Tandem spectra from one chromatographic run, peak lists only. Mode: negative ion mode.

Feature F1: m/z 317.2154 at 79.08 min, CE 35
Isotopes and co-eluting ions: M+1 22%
> 50 %	299.3528
≤ 4 %	301.3451

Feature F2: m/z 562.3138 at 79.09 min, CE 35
> 50 %	269.1165	502.3416
15–50 %	431.2126
4–15 %	466.2809	516.2366	534.3308
≤ 4 %	291.3495	293.1083	310.9098	471.9940	543.7294

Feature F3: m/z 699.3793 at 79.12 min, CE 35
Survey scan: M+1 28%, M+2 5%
> 50 %	653.2298
4–15 %	397.2344

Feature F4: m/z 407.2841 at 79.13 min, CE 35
> 50 %	389.3597
4–15 %	329.3732	343.3265	361.3382
≤ 4 %	310.8162

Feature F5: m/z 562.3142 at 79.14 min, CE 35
> 50 %	269.1769	502.3589
4–15 %	431.1082
≤ 4 %	516.2767	518.2189	526.1919	528.4967

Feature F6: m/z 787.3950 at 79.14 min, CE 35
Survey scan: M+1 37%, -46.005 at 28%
> 50 %	456.4010	457.3180
15–50 %	398.4166	409.3917	454.2716	481.4968	497.2269	550.8444	699.6977	711.5314	729.1589	755.6496	768.8339	769.5797	770.9402
4–15 %	306.2039	413.1730	439.2300	441.8550	477.2035	663.0681	685.0175	706.5553	742.2185	743.6464	750.6646	760.6015
≤ 4 %	704.0449

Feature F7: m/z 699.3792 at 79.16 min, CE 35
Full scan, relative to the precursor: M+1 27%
> 50 %	653.2783
4–15 %	397.2368

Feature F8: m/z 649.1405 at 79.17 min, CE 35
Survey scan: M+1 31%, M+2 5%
> 50 %	606.1756
15–50 %	353.3187	603.3625	604.5977
4–15 %	324.9044	341.3638	342.1883	343.1589	418.9555	451.3792	465.2509	519.8271	528.3563	617.0502	621.5827	631.6777
≤ 4 %	275.1275	289.9324	356.0594	463.2337	466.5528	469.9500	590.9622	602.6298

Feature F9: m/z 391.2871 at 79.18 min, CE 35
> 50 %	345.2191
4–15 %	327.3047	373.3073
≤ 4 %	317.0550

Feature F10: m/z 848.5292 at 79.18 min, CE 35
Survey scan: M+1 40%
> 50 %	788.4461
15–50 %	802.3877
4–15 %	593.4321	723.2685	789.1317	830.5980
≤ 4 %	537.5511	586.3033	616.4589	663.5956	763.8700	803.2241	804.7520	829.8648

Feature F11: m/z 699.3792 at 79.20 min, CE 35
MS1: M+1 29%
> 50 %	654.2874
15–50 %	653.2230
4–15 %	654.8881
≤ 4 %	397.1092	682.0717

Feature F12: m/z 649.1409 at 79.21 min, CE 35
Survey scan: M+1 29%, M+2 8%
> 50 %	606.2638
15–50 %	395.4835	605.4695	613.7567	631.5014	632.4537
4–15 %	279.3247	317.0098	328.1566	352.1315	382.4357	424.9753	431.4589	451.4402	472.2235	503.5736	556.2034	560.1889	603.1537	604.3240	606.8920	612.3329	621.3551
≤ 4 %	271.0079	336.2537	342.2258	405.2690

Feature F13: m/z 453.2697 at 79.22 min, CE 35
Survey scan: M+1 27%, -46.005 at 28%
> 50 %	407.3333
4–15 %	435.1129

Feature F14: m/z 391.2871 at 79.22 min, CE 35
> 50 %	345.2310
4–15 %	327.3228	373.1584
≤ 4 %	307.1838	347.1915	355.0468	374.3047	375.2625

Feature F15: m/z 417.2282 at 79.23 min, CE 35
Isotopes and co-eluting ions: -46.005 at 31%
> 50 %	145.0587
15–50 %	371.1795	381.3823	399.4179
4–15 %	152.9480	304.0167	353.1761	373.2866	389.0863
≤ 4 %	162.9449	254.2845	348.7330	385.2151	398.1729	401.3582

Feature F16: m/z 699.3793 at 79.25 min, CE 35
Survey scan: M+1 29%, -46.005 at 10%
> 50 %	653.2493	654.3637
4–15 %	397.3808
≤ 4 %	415.3762	423.0076	463.8138	628.6807

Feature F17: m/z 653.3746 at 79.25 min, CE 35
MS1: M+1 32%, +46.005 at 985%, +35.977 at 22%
> 50 %	397.2303
15–50 %	415.1644
4–15 %	234.9654	287.0411	305.1003	586.9258
≤ 4 %	489.6778	554.4609	607.1108	635.4931

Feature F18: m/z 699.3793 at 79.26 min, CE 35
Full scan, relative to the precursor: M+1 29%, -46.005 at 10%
> 50 %	655.2999
15–50 %	654.4317
4–15 %	405.4625	613.1835	617.2033	626.3598	637.5488	653.2001	656.8491	683.6995
≤ 4 %	251.2181	285.1073	397.3660	407.3763	426.3635	445.4089	446.0339	447.1013	451.7363	483.4486	529.5378	571.5977	609.1036	633.4593	651.7236	657.4532	681.2227

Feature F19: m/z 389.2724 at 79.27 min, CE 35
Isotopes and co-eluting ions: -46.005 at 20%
> 50 %	371.3313
15–50 %	343.1687	373.2814
4–15 %	215.2243	233.0247	303.2215	325.0969	329.2742
≤ 4 %	173.1907	186.9804	289.3615	345.4246

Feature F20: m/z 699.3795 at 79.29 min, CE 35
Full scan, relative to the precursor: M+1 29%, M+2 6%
> 50 %	655.0358
15–50 %	653.9818	655.7681	693.3168
4–15 %	211.8373	247.2867	311.2896	379.2691	391.0480	409.3138	441.0280	444.4833	482.4185	535.7391	537.0800	561.3344	589.2265	617.4154	638.3185	639.1080	664.6053	673.3745	682.5538	684.4619
≤ 4 %	306.2670	583.5969	616.1239	685.5720

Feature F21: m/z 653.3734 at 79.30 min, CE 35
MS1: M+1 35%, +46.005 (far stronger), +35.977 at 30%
> 50 %	397.2760
15–50 %	415.2641
4–15 %	235.0620	577.4126	635.4636
≤ 4 %	304.9921	565.4193	607.4676	608.5286	636.1227

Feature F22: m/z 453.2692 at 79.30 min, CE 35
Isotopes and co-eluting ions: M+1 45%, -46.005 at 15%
> 50 %	407.4402
4–15 %	434.9605

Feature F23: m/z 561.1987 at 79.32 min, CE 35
> 50 %	477.2374	501.4911	517.3920	543.3428
15–50 %	290.3202	343.2095	357.1904	391.2620	441.3677	473.0755	499.6558	514.9271	516.4642	523.5815	526.7628	529.2795	531.1579
4–15 %	273.2200	288.0645	305.2737	324.1397	340.2777	362.9467	522.1518

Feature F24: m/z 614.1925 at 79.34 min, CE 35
> 50 %	452.4685
15–50 %	226.9120	295.2026	335.2551	360.1564	363.3215	404.3528	428.3279	474.1498	484.1163	502.5927	503.4178	517.3270	543.1888	568.2656	572.2087	575.6918	584.7742	596.1182
4–15 %	381.4053	396.8310	494.6632	524.2903	527.2468	546.1270	554.6410	582.5257	595.0984

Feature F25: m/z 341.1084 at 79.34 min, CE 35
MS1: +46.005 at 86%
> 50 %	179.0661	217.1782	323.2702
15–50 %	297.3011	322.3393
4–15 %	100.9795	112.9974	118.9881	124.8417	142.9646	145.1045	148.9866	160.9374	164.1912	182.9819	253.0832	257.0623	268.8306	273.1254	295.0689
≤ 4 %	183.8654	185.0913	207.1649	265.2366	267.1973	299.2741	307.3278	324.2150

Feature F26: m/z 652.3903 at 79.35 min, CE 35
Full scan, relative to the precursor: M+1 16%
> 50 %	606.3798	608.3637	634.4377
15–50 %	441.3069	512.6003	524.3971	568.4567	591.4797	620.8629	635.4457
4–15 %	261.1340	312.2869	430.0963	499.4892	525.1526	566.3856	572.4653	578.5921	616.2512	624.5991

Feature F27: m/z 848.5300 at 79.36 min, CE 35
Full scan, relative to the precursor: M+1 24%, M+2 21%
> 50 %	788.3386	802.3925
15–50 %	788.9753	830.4986
4–15 %	242.0497	435.1946	585.4092	586.6041	587.6464	591.2880	592.2895	654.3870	665.4572	743.2519	760.7599	780.9356	804.0705	804.9371
≤ 4 %	358.4362	517.4528	588.5274	759.9493	785.1042	822.7344

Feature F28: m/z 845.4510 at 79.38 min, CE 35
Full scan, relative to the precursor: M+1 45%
> 50 %	585.4055
15–50 %	567.3223
4–15 %	397.3062	415.2657	781.0981	819.3528	827.4650
≤ 4 %	387.3228	404.9645	662.2631	747.3151	773.4215	799.0209

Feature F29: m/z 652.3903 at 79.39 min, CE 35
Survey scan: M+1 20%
> 50 %	606.1962	608.3586
15–50 %	568.3002	575.5656	588.2786	593.7272	634.1464	634.8667
4–15 %	234.1067	292.8148	300.3089	397.6570	483.9164	500.4760	521.2484	523.2786	559.3378	580.2366	606.9968	614.5330	616.3728	637.2505

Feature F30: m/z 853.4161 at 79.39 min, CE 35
> 50 %	673.3100	791.4051	817.9754	834.9016	844.3121
15–50 %	536.4961	684.6507	717.3228	748.4887	749.7301	763.2433	769.2794	779.5839	784.4744	790.0084	806.8430	807.7695	809.2657	809.9194	817.0699	823.6747	824.7160	835.6110
4–15 %	451.4619	567.4659	663.3072	737.7926	802.4213

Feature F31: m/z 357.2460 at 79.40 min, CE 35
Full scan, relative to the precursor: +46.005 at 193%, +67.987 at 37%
> 50 %	339.2615
4–15 %	243.2408	271.2574	283.3119	323.3905	341.2554
≤ 4 %	201.1316	215.1561	257.2226	311.2452	313.2180

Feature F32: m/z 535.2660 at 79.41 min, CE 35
> 50 %	152.9354	353.3070	499.2537	516.7689	517.4984
15–50 %	280.0634	297.2847	300.2374	393.9646	449.2300	461.3362	464.3344	488.8212	518.9720
4–15 %	293.0889	307.2716	343.8896	372.3681	415.5120	421.4400	427.4307	480.8022	490.0589	491.5775	500.3751	503.2477	506.4032	518.3649

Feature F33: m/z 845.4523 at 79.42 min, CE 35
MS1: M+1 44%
> 50 %	585.3306
15–50 %	567.3269
4–15 %	397.2653	415.1586	727.5794	781.0339	826.5541	827.6896
≤ 4 %	391.1982	405.1831	665.4388	801.3316

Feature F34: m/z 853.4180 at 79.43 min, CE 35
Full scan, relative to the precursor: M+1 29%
> 50 %	808.6517	835.2259
15–50 %	518.9597	562.6155	642.6249	681.6257	735.1551	737.4261	749.4561	755.7331	775.5435	789.5422	791.3120	793.5121	799.2822	807.5955	809.7968	817.7890	818.6307	823.4435
4–15 %	458.0094	557.5117	563.5715	720.7715	760.5264	761.6464	777.7092	784.4901

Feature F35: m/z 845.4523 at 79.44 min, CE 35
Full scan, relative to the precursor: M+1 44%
> 50 %	585.2932
15–50 %	567.4327
4–15 %	415.1874	516.4926	568.4293	586.5109	665.1329	665.8574	827.6116
≤ 4 %	397.0909	398.2490	405.4438	684.8121	778.5628	828.4529

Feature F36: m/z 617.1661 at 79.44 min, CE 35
> 50 %	571.2803
15–50 %	570.5544
4–15 %	249.1559	255.2376	269.1470	284.8778	326.3281	350.3692	416.1727	418.2335	438.3552	486.9088	488.5305	529.3970	543.0421	557.3688	573.6042	598.4886	599.5430
≤ 4 %	349.2888	360.6738	383.3870	434.6934	445.2077	471.2466	532.5112	554.3818	569.1933

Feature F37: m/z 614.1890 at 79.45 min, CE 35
> 50 %	452.6530	570.0519	570.6970	595.4808	596.3605
15–50 %	254.8875	268.0609	289.0360	381.3300	457.5203	467.3630	468.2236	479.4533	498.6949	524.3466	527.5000	530.2392	532.9749	540.4044	545.9973	551.5290	567.3087	571.8267	589.0169
4–15 %	190.9587	415.3082	577.5447	578.5341

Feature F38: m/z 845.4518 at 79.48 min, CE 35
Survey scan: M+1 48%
> 50 %	585.3762
15–50 %	567.3738	586.3265
4–15 %	397.2896	415.1848	568.2935	665.6535	827.6500	828.4421
≤ 4 %	277.1810	405.3381	516.4251	666.6116	782.0069

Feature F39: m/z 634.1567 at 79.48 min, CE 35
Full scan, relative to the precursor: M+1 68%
> 50 %	588.2197	615.3795
15–50 %	289.9889	461.3824	541.5466	555.2033	569.8188	589.2913	598.4623	616.2288	622.3908
4–15 %	199.2284	249.7501	307.2859	321.0607	354.2305	403.4731	411.3017	414.1412	425.2828	462.2730	527.6953	535.3940	537.2945	571.4619	577.4725	597.5439	606.4964

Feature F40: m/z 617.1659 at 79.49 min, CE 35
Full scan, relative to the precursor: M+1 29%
> 50 %	571.2759
4–15 %	307.3293	350.4066	428.3766	448.7236	470.2637	472.3668	513.7169	514.4114	525.2960	573.3753	598.2787
≤ 4 %	191.0518	297.2251	382.3634	418.8047	471.1763	473.3313	510.5900	516.1713	518.7612	572.1887	581.1582	582.1398	599.2109

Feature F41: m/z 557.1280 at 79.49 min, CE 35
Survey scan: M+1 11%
> 50 %	513.1354
4–15 %	477.6969	529.0169
≤ 4 %	299.1165	313.3804	365.6831	489.2011	537.0150	539.4376

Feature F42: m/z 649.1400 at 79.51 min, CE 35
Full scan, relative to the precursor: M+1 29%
> 50 %	605.3026
4–15 %	602.9362	630.6844
≤ 4 %	327.0170	522.9512	607.4909

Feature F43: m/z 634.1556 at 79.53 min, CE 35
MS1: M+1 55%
> 50 %	588.1693	616.4293
15–50 %	236.9244	310.1356	373.0721	393.4298	461.4072	578.3158	589.8483	599.9184	606.7703	615.2330
4–15 %	196.1489	233.2588	307.3160	389.3698	445.6560	488.4320	537.5063	544.4694	545.7462	557.4990	572.0811	598.4809	600.6661	617.2689	622.7194	624.9757

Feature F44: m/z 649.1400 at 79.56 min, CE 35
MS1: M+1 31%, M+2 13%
> 50 %	605.2590
4–15 %	291.0292	431.3895	603.2164	631.0512
≤ 4 %	305.0986	336.1555	352.3201	473.5700	481.5588	529.5327	569.6708	591.4732

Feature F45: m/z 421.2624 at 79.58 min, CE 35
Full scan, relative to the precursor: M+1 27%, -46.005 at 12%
> 50 %	325.3976	357.3975	375.0421
15–50 %	174.9714	275.1151	323.3425	341.3726	347.1753	349.4274	365.2638	377.3274	403.3657
4–15 %	145.1606	213.2222	217.1515	239.1238	255.3066	257.2907	289.2686	307.3203	309.2726	327.1616	335.3433	337.3322	344.3797	385.4178	401.4257	407.2925

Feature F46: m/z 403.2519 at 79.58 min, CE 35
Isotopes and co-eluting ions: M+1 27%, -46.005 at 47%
> 50 %	339.2868	357.1608
15–50 %	385.3557
4–15 %	209.1680	340.1788	358.9095	375.3418	388.4134
≤ 4 %	168.1027	193.0357	228.2265	255.2213	300.0052	305.0874	317.1921	371.2497

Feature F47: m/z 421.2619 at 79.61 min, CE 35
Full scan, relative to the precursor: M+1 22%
> 50 %	357.3782	375.0060
15–50 %	144.9404	339.2615	403.2180
4–15 %	162.9150	171.2171	183.1479	213.1056	216.7634	241.7582	273.1042	274.9854	289.2659	301.2308	323.7453	328.7632	337.1545	341.2226	343.3733	349.2755	351.3210	355.1125	364.0747	377.3121	385.1543	405.1845	406.1573

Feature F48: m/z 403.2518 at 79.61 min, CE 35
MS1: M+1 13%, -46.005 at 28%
> 50 %	339.2626	357.1837
15–50 %	385.3825
4–15 %	149.0118	179.8893	286.6867	356.3753	383.2015	387.2513	388.2032
≤ 4 %	275.1042	319.1086	341.3718	359.2094	381.0984

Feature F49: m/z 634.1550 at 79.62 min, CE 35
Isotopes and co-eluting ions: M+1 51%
> 50 %	299.1796
15–50 %	284.1546	495.5906	566.9390	577.4218	593.1432	599.4271	617.5692
4–15 %	219.2218	291.2596	359.1494	378.1949	391.3029	423.3643	435.3541	461.4215	464.7863	473.2948	493.2048	494.2975	502.9022	549.6724	551.1275	558.5351	575.5433	580.0659	591.5129	616.4081

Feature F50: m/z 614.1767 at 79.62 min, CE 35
> 50 %	452.3542	510.7028	569.4796	595.3581
15–50 %	317.3414	388.1527	431.5270	453.9786	456.1798	500.4988	526.2099	527.3762	537.4226	539.5726	545.2353	553.5916	567.5438	568.5246	572.9049	577.4487	596.1164	596.8037
4–15 %	225.1434	240.2836	479.1351	498.5163	528.9113	544.2834

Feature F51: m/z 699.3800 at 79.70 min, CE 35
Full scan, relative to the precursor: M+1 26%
> 50 %	653.1428
15–50 %	375.7374	397.1574	547.6299	663.8091	681.2831
4–15 %	387.1735	463.5678	495.5739	527.0744	533.3052	599.3472	607.6065	636.4992	641.3065	653.8538	655.2108	671.3649
≤ 4 %	323.2022	345.0716	545.3984	573.4741	618.4402	631.3283	661.1928

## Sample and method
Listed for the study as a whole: Petroselinum crispum, blank sample
Instrument: LTQ-FT (Thermo Fisher Scientific)
This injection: treatment: cultivation shelf grown; cultivar: Paramount; organism: Petroselinum crispum
Data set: LC-MS analysis of parsley
Repository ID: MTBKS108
